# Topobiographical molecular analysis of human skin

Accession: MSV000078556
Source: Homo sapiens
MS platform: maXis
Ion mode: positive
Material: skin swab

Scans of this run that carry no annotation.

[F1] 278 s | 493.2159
491.310 8
474.279 22
473.271 44
472.339 5
403.217 7
402.214 14
401.215 72
386.223 5
367.166 8
334.109 6
329.048 6
275.172 8
274.171 21
273.167 100
201.109 17
125.095 5
111.044 17
107.049 5
106.076 5
105.032 6
101.057 9
95.049 6

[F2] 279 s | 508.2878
508.295 7
492.290 8
491.277 18
485.822 6
474.280 30
473.272 84
402.217 26
401.214 90
291.178 9
291.112 6
274.174 34
273.168 100
273.115 8
273.026 6
248.001 8
205.092 6
203.113 6
201.111 32
129.053 11
111.043 30
101.057 12
95.084 7

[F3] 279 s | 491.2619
489.407 10
488.316 8
481.722 8
474.275 19
473.275 32
472.334 8
417.077 8
402.218 17
401.215 62
387.240 8
344.196 9
337.114 10
303.204 12
274.171 22
273.168 100
238.132 8
201.113 18
159.072 9
112.047 8
111.040 12
102.062 8
101.061 14

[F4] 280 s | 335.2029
303.306 36
299.279 32
299.203 33
295.067 32
280.232 31
276.103 39
240.056 28
219.107 36
217.961 29
210.134 29
198.078 35
194.130 32
185.053 28
176.106 36
163.072 29
150.063 100
149.058 81
145.097 31
136.125 32
121.100 29
106.041 29
105.033 91

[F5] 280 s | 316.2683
307.727 4
299.265 4
298.271 6
281.263 5
280.264 30
277.092 4
261.203 4
250.254 10
242.112 4
231.052 4
210.123 4
178.093 10
177.088 30
155.102 4
150.061 11
149.980 4
149.058 100
127.074 4
126.103 4
122.108 4
106.035 3
105.033 27

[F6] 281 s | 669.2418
667.362 83
609.250 61
568.341 61
562.319 85
484.296 59
482.290 59
473.783 83
418.239 76
411.219 63
394.464 73
371.886 61
365.128 76
353.205 66
337.101 83
295.183 61
291.064 68
276.196 76
203.141 63
163.071 100
133.064 61
131.081 71
129.072 100

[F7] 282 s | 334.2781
332.327 13
319.290 8
317.285 17
317.201 9
316.282 56
316.161 7
298.271 10
280.202 11
279.194 10
251.192 7
245.228 7
243.227 7
214.130 7
184.092 7
151.071 7
150.061 30
149.128 7
149.057 100
126.103 8
120.064 13
105.032 47
101.057 8

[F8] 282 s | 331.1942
316.284 36
315.147 5
312.144 6
311.172 5
298.253 6
279.191 11
251.072 4
229.065 4
221.157 5
197.008 5
191.104 5
184.102 5
171.099 10
155.106 5
150.062 13
149.058 100
123.048 5
120.920 6
116.062 5
107.084 5
106.036 8
105.032 36

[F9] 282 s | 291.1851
289.291 100
288.288 19
270.084 3
269.151 3
268.059 2
245.197 3
233.085 2
228.911 2
223.128 2
222.119 3
215.082 2
196.991 3
193.120 4
187.044 3
178.077 3
151.995 3
149.097 3
137.096 3
109.103 2
107.093 3
106.082 3
105.065 3

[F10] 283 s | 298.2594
281.263 30
280.261 100
262.252 19
258.250 14
257.245 21
251.266 7
250.251 15
235.068 7
210.105 7
197.186 7
177.128 8
177.091 29
173.119 7
173.091 8
151.151 7
120.080 7
117.092 7
107.072 11
105.073 9
105.031 14
97.101 7
95.086 7

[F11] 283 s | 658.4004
655.875 11
615.364 9
439.195 10
365.132 18
343.112 14
339.267 9
338.265 9
337.108 15
318.293 16
317.286 26
316.282 100
316.246 10
305.113 10
298.275 21
281.259 14
280.262 43
278.253 16
251.250 13
235.247 10
217.099 9
201.089 11
94.059 10

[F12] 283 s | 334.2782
332.216 7
318.285 7
316.281 15
301.080 7
292.202 7
287.167 7
279.197 8
275.192 7
273.122 8
264.022 8
262.193 9
245.069 7
235.004 7
223.984 7
203.124 8
191.054 7
183.087 9
167.068 8
150.062 34
149.058 100
106.036 17
105.030 18

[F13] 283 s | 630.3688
610.039 7
459.222 9
413.233 7
365.139 8
339.172 7
337.104 8
336.202 8
333.216 7
317.287 34
316.282 100
298.272 15
289.257 10
288.294 11
288.250 11
281.271 14
280.260 19
260.235 10
250.253 14
234.133 7
233.075 9
108.094 7
93.051 7

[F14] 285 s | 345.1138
343.190 6
341.083 5
338.206 8
293.202 11
291.195 9
267.129 6
240.229 24
227.167 5
227.062 5
212.071 6
209.990 6
198.000 5
182.090 5
164.077 8
163.074 100
157.121 5
147.079 5
143.106 7
139.005 5
137.099 6
121.099 5
105.033 50

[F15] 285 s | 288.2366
286.281 19
268.201 17
267.058 20
250.210 21
234.078 19
228.202 20
227.198 100
216.180 20
214.078 20
204.057 25
185.067 18
173.164 18
159.114 19
147.120 20
143.106 24
131.083 19
125.134 17
119.923 20
106.084 29
97.101 18
93.069 17
88.076 24

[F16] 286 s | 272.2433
263.118 5
257.248 5
255.248 9
254.247 100
251.098 5
236.241 12
235.174 5
229.213 7
225.240 13
224.236 13
221.220 4
216.028 5
207.182 5
204.054 5
195.098 4
183.176 5
174.897 5
158.079 6
133.103 5
124.990 5
123.118 5
113.097 5

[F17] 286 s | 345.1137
325.229 5
321.172 5
286.133 5
261.177 5
254.244 10
241.236 7
240.232 10
237.078 5
232.066 6
210.997 5
185.083 6
181.126 5
179.029 6
164.875 5
164.078 13
163.074 100
148.082 6
144.085 5
143.087 5
106.037 8
105.069 6
105.032 44

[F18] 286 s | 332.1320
318.045 5
317.697 6
285.068 5
279.229 9
261.219 5
251.233 6
241.102 5
209.115 5
207.173 5
180.075 6
179.138 5
177.087 5
177.034 6
157.094 5
153.090 5
149.058 100
139.054 7
125.095 5
118.908 6
112.966 5
106.037 11
105.031 27

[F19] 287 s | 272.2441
255.253 30
255.200 6
254.245 100
249.079 6
248.235 6
247.215 6
238.236 6
236.233 6
230.986 6
225.241 7
224.233 12
211.239 6
205.189 5
203.183 6
185.164 6
163.103 5
163.068 6
159.134 6
155.084 6
153.043 6
101.056 7
100.075 6

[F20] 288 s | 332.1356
316.291 6
307.151 5
279.233 6
263.076 6
259.131 6
255.156 5
235.007 6
233.142 5
227.194 5
209.112 5
193.167 5
191.180 5
183.138 5
167.101 5
151.092 5
150.061 12
149.058 100
148.912 5
107.082 5
106.034 8
105.032 35
97.064 6

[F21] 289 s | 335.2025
333.197 76
317.288 67
316.314 30
316.281 100
303.136 31
292.157 26
268.256 25
257.112 29
249.176 26
239.087 29
234.078 28
231.143 26
223.172 26
220.221 32
197.014 26
155.101 28
150.064 44
149.055 68
122.926 28
106.035 30
105.067 26
105.032 68

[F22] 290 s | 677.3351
557.346 7
535.959 6
500.281 7
478.298 6
377.207 6
366.136 14
365.135 100
344.150 9
343.151 17
339.107 6
338.103 11
337.146 6
337.105 55
335.294 6
335.217 15
283.076 7
261.106 7
235.125 6
163.072 22
155.141 7
149.057 7
105.035 6

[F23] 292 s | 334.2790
332.313 43
319.191 7
316.282 10
301.177 8
298.276 5
277.138 6
259.102 5
259.019 6
247.115 5
238.248 5
237.111 7
233.136 5
221.184 7
211.057 5
159.068 5
155.106 7
151.062 7
150.062 22
149.059 100
145.065 5
106.035 9
105.033 42

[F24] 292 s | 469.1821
467.294 26
466.386 44
453.236 26
451.310 34
371.238 32
351.221 30
309.199 26
303.240 35
267.165 34
261.107 100
248.110 31
246.125 27
226.116 27
211.126 32
172.113 32
147.113 26
136.044 31
129.063 31
124.089 29
120.080 29
119.082 26
95.047 40

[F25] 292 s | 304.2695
289.218 10
287.274 19
286.272 100
286.103 11
269.265 20
268.262 83
267.194 13
257.263 13
256.261 31
251.232 16
248.113 10
242.242 11
240.262 10
228.112 12
215.196 13
209.043 11
197.111 10
192.066 10
175.063 12
119.086 11
113.058 17
105.032 12

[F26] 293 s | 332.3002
294.274 17
285.054 5
279.229 7
279.191 5
273.151 5
251.195 5
228.067 5
195.031 5
178.985 5
176.989 12
174.989 9
173.116 5
151.062 5
150.061 8
149.058 100
141.127 5
141.093 5
131.083 5
106.035 5
105.033 41
98.982 46
91.054 6

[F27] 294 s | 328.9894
327.074 6
313.269 5
312.285 12
295.283 16
294.276 28
285.275 6
279.227 5
277.209 5
264.268 5
252.993 15
251.000 12
242.084 4
176.986 16
175.992 6
174.990 76
149.059 58
123.117 10
107.084 9
105.071 4
105.032 11
98.983 100
91.056 4

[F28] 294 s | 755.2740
739.411 30
736.414 37
647.809 29
560.721 29
550.314 37
532.316 32
524.305 32
477.959 35
395.242 52
366.136 30
365.133 100
326.194 29
295.111 32
207.141 32
195.114 38
174.105 29
143.068 33
123.081 28
121.062 30
117.071 34
115.053 30
98.989 28

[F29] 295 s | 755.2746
723.351 71
617.230 58
567.478 65
445.308 52
408.228 50
387.384 50
386.043 69
365.134 100
305.300 50
297.181 56
295.084 56
253.159 62
239.161 52
195.114 69
173.090 60
167.083 50
154.068 50
145.101 54
143.085 50
133.103 75
131.083 58
109.064 83

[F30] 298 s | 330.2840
328.255 3
312.289 9
295.280 17
294.277 86
292.261 7
277.247 4
277.212 7
276.270 4
265.269 4
264.269 9
249.251 5
228.233 4
212.208 4
211.205 7
155.104 4
150.062 13
149.058 100
121.099 4
111.116 4
110.065 3
107.077 3
105.032 12

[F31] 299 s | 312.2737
310.265 11
310.134 9
302.161 10
300.194 11
294.277 39
290.156 8
287.187 9
279.230 8
279.193 9
271.260 8
254.257 8
241.163 9
216.028 8
193.159 9
177.118 8
177.092 8
167.065 9
153.132 9
149.059 100
121.075 8
105.034 14
97.992 9

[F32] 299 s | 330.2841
312.285 11
295.280 15
294.278 73
292.264 3
276.266 3
264.269 10
261.219 3
259.237 3
251.197 3
218.064 3
185.131 3
177.086 3
150.063 10
149.058 100
136.076 2
124.118 3
121.099 3
111.114 2
109.099 6
105.070 3
105.033 17
98.986 2

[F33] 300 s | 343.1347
326.207 4
323.231 5
305.231 4
303.125 9
279.101 4
276.801 5
275.190 4
261.077 4
242.917 4
226.251 4
219.122 4
195.104 4
170.166 5
165.081 7
164.079 11
163.073 100
155.113 5
148.111 4
140.118 6
106.037 4
105.067 4
105.032 35

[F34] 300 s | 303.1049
301.139 100
296.195 17
294.139 17
287.199 16
285.273 32
284.293 15
280.035 16
259.173 15
251.204 19
250.103 18
249.170 18
220.056 15
181.016 17
163.881 15
158.072 18
157.094 18
157.056 21
145.087 18
130.057 17
113.057 18
109.097 16
103.075 36

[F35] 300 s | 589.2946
572.316 32
571.310 90
570.381 12
555.299 19
554.304 33
553.299 54
537.306 11
415.231 69
413.257 14
402.228 12
401.215 100
398.226 21
397.221 26
384.216 13
383.206 47
292.229 11
227.127 66
214.112 11
213.111 24
153.090 12
125.095 26
111.078 11

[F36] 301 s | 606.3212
604.370 11
589.327 22
572.309 17
571.311 78
554.308 15
553.298 33
415.230 54
402.220 19
401.216 100
398.220 13
397.220 14
384.213 13
383.206 36
366.140 15
365.136 45
346.102 11
265.139 14
227.126 39
213.108 30
140.085 11
125.097 27
97.102 11

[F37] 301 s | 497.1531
494.281 37
479.265 35
424.275 32
386.227 34
382.267 35
379.187 40
368.173 41
343.107 34
301.032 40
277.218 40
265.170 38
261.111 100
239.158 34
227.062 35
223.063 34
198.103 32
185.099 34
179.034 32
155.124 41
147.084 41
123.079 32
121.100 37

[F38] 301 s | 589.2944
573.319 8
572.307 15
571.312 60
554.306 20
553.301 77
536.291 10
535.288 20
416.230 8
415.227 49
402.216 44
401.213 100
397.217 16
384.211 12
383.205 29
365.140 11
351.217 9
298.004 8
285.168 9
228.129 12
227.127 47
213.112 28
107.086 15

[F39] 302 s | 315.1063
305.221 7
304.131 7
295.087 8
279.228 6
279.194 7
275.252 7
257.135 8
247.022 6
226.123 7
207.096 9
189.047 8
178.094 7
177.090 56
155.084 8
150.062 17
149.059 100
127.995 8
121.102 6
106.033 7
105.031 37
104.930 7
103.055 8

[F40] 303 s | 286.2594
277.155 4
270.270 5
269.267 20
269.196 4
268.261 100
262.128 3
251.253 4
250.251 12
238.250 10
229.212 3
221.231 3
203.050 3
197.008 3
196.046 3
187.163 3
156.071 3
151.072 3
149.133 3
135.118 6
109.100 4
98.107 4
96.089 4

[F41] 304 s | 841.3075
837.384 60
690.051 57
568.672 53
542.233 66
482.222 62
481.216 57
461.282 62
453.264 51
449.121 53
430.142 51
339.194 68
337.194 53
319.048 60
312.049 55
279.173 100
221.133 68
209.135 62
193.099 79
167.080 81
133.062 62
131.082 83
129.072 74

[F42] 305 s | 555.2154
553.307 53
517.349 56
501.299 39
494.676 48
475.264 37
436.150 37
425.237 42
408.204 44
405.220 37
337.095 61
321.211 39
318.275 39
295.155 40
261.108 58
245.134 100
228.139 48
202.954 37
195.187 39
144.093 37
133.098 56
121.099 44
105.065 37

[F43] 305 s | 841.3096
701.336 100
693.094 55
673.677 49
643.272 59
598.578 51
571.411 49
560.260 49
541.228 71
460.249 53
421.265 49
351.157 49
339.198 88
319.194 53
221.125 63
209.132 49
194.102 49
182.922 59
178.075 49
155.084 78
145.106 51
143.085 49
107.049 53

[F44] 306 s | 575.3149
558.331 47
557.329 78
539.319 53
537.338 19
455.262 19
416.230 25
415.230 70
397.221 20
388.237 35
387.235 100
370.226 17
369.224 56
365.135 46
338.101 17
337.104 66
261.109 19
245.138 40
228.127 26
227.126 78
171.103 23
153.092 14
125.094 21

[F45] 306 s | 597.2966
595.341 100
562.314 30
559.355 34
521.110 31
445.660 30
433.754 29
389.237 37
365.154 34
343.196 30
341.215 30
311.178 29
301.137 42
239.128 36
234.157 30
197.016 32
193.123 27
187.155 34
129.072 32
110.069 32
107.088 31
105.034 52
92.059 29

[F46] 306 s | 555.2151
553.339 79
541.368 51
495.214 57
365.133 66
361.255 46
344.211 39
337.106 44
302.172 38
261.106 72
243.174 44
238.138 38
234.150 43
227.124 38
219.098 38
205.087 38
173.132 100
143.104 43
141.108 39
133.101 38
132.091 38
107.082 41
105.072 49

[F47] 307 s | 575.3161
558.333 27
557.331 62
541.335 15
540.323 14
539.320 69
537.342 19
416.235 26
415.230 54
401.239 15
400.239 14
399.235 34
388.236 23
387.236 77
369.222 61
365.133 31
338.109 13
337.102 90
261.108 73
245.139 24
227.125 100
125.093 24
107.085 16

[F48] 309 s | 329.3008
327.087 12
309.267 7
306.963 7
295.219 7
294.261 9
287.008 7
286.280 10
283.161 7
279.229 10
268.260 81
243.085 9
223.164 7
217.073 10
151.111 7
149.086 9
149.058 100
139.150 8
137.094 7
131.088 8
121.102 7
105.067 7
105.033 36

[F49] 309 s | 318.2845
316.319 100
308.107 6
301.289 15
300.286 49
290.702 6
282.280 21
270.283 6
265.251 6
245.225 5
243.013 7
241.099 7
211.196 5
201.143 5
193.093 5
192.176 5
178.085 5
177.088 34
150.065 14
149.057 10
141.047 6
106.084 5
105.033 10

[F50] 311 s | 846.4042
842.360 2
476.283 2
438.193 5
437.192 41
435.255 2
433.237 12
432.234 23
417.213 4
416.211 27
415.210 100
398.202 2
397.203 3
295.112 2
281.133 9
273.154 2
270.267 2
135.079 16
129.052 3
120.087 6
119.084 48
107.085 6
105.065 2

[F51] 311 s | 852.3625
843.224 1
739.249 1
567.142 1
449.234 1
441.262 1
439.193 11
438.196 30
437.476 1
437.192 100
434.251 1
416.245 1
415.202 2
395.175 1
384.202 1
303.115 4
291.163 1
195.112 1
187.068 1
148.064 1
141.089 1
127.088 1
119.088 2

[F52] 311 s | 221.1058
219.178 4
207.142 6
203.141 4
203.027 5
177.161 5
172.093 4
164.078 12
163.074 100
149.970 5
145.063 5
144.002 8
138.024 6
134.059 5
128.064 5
124.042 5
107.082 5
106.036 10
105.032 63

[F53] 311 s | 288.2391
282.158 2
272.088 2
271.282 7
271.244 5
270.276 23
270.240 13
268.124 2
263.111 2
258.124 2
252.268 4
252.103 2
228.201 6
227.199 50
183.167 2
169.083 2
154.127 2
113.068 2
109.101 2
108.086 4
107.089 6
106.085 100
88.072 2

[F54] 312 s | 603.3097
587.327 5
586.327 14
585.326 35
569.328 7
568.319 14
567.314 37
550.305 6
549.300 13
416.234 21
415.231 100
398.225 19
397.219 35
366.138 9
365.133 16
288.253 5
261.106 8
227.126 48
189.113 5
153.089 12
135.080 6
125.095 13
107.085 7

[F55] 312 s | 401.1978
399.238 49
399.073 47
387.241 75
369.229 54
349.126 49
347.206 46
321.133 40
291.194 79
274.161 40
273.166 74
201.112 100
199.137 37
189.110 37
183.097 37
170.064 37
164.090 49
164.046 39
163.069 70
153.058 49
111.041 39
105.033 81
101.059 42

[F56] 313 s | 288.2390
271.278 5
271.023 5
270.278 20
266.126 6
241.278 5
229.113 5
228.206 18
227.198 55
207.144 5
189.168 5
183.177 5
176.986 5
166.916 5
160.143 5
157.099 6
151.150 5
137.129 5
109.101 10
107.086 5
106.085 100
105.030 5
88.071 5

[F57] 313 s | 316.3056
281.211 10
263.070 5
261.222 5
261.110 6
261.061 6
253.114 6
235.004 6
224.955 5
217.075 5
189.110 6
177.092 17
163.103 5
157.121 6
151.066 5
150.060 21
149.059 100
139.113 6
139.047 5
106.037 10
105.032 40
98.981 6
84.094 6

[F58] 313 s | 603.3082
589.411 10
586.325 14
585.327 37
568.331 10
567.316 25
429.247 13
416.238 10
415.229 38
406.736 10
401.221 12
397.220 10
367.141 17
366.138 20
365.134 100
337.107 13
289.140 12
266.158 10
261.111 30
227.126 29
141.052 10
125.096 16
119.084 10

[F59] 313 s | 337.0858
335.215 100
330.167 8
321.319 6
319.148 8
296.154 8
291.125 8
279.104 10
277.214 8
272.163 8
271.111 8
257.189 10
238.144 8
232.769 10
200.098 8
183.135 8
153.024 8
149.124 8
149.056 8
136.987 9
131.079 10

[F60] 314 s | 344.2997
327.306 2
326.303 18
310.299 2
309.294 22
308.293 100
306.276 2
297.299 1
292.269 1
291.267 4
279.286 3
278.283 11
276.266 2
243.245 1
242.245 3
226.222 1
225.221 4
164.079 2
163.074 18
123.115 1
120.078 2
109.099 1
105.032 9

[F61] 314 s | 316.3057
301.184 6
284.293 5
282.209 6
279.228 8
269.255 5
249.113 5
233.224 5
213.008 5
199.204 6
193.151 5
178.092 9
177.089 28
163.075 9
150.062 28
149.058 100
123.116 6
109.099 5
107.090 6
106.086 10
106.039 7
105.032 29
95.049 6

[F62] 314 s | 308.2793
306.279 68
293.294 62
291.197 84
285.152 62
279.284 59
278.277 68
277.279 65
271.098 68
270.009 59
261.100 62
248.242 70
221.036 68
193.115 68
181.013 81
177.088 59
151.072 65
131.975 65
125.096 65
123.114 57
107.070 100
106.066 59
105.034 73

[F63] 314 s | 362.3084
344.313 15
342.295 13
331.157 5
329.268 5
324.288 8
321.105 8
316.900 5
307.242 6
306.281 5
270.274 6
269.147 6
241.213 5
235.031 5
213.127 5
165.084 5
164.075 13
163.073 100
159.103 6
119.082 6
116.049 6
106.037 5
105.031 30
